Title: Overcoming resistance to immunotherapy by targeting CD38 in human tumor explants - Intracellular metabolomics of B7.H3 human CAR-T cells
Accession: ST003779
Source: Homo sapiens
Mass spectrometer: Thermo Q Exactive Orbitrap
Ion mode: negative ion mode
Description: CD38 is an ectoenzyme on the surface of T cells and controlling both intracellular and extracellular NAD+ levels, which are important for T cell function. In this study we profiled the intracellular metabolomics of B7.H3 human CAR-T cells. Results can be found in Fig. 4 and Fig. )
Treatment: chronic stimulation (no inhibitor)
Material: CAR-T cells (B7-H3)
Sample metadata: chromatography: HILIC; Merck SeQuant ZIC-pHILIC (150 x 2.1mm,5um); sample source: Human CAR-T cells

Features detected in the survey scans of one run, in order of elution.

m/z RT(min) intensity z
201.042 3.65 4.4e5 -
138.020 3.65 4.4e5 -
269.078 3.65 4.4e5 -
92.025 3.65 4.2e5 -
170.047 3.65 4.2e5 -
125.072 3.65 4.1e5 -
283.094 3.65 4.1e5 -
124.040 3.65 4.0e5 -
144.020 3.65 4.0e5 -
287.089 3.65 4.0e5 -
204.078 3.65 3.8e5 -
140.035 3.65 3.8e5 -
161.036 3.65 3.6e5 -
264.100 3.65 3.4e5 -
231.052 3.65 3.4e5 -
239.068 3.65 3.4e5 -
313.105 3.65 3.3e5 -
266.115 3.65 3.2e5 -
254.116 3.65 3.2e5 -
96.009 3.65 3.2e5 -
205.036 3.65 3.2e5 -
310.105 3.65 3.1e5 -
173.957 3.65 3.1e5 -
250.084 3.65 3.0e5 -
181.025 3.65 3.0e5 -
182.093 3.65 3.0e5 -
254.078 3.65 2.9e5 -
149.072 3.65 2.9e5 -
243.063 3.65 2.8e5 -
206.093 3.65 2.7e5 -
238.073 3.65 2.6e5 -
265.083 3.65 2.5e5 -
224.057 3.65 2.2e5 -
252.063 3.65 2.2e5 -
181.052 3.65 2.2e5 -
326.100 3.65 2.1e5 -
299.040 3.67 3.2e5 -
313.056 3.67 2.7e5 -
276.099 3.67 2.6e5 -
221.030 3.69 4.6e5 -
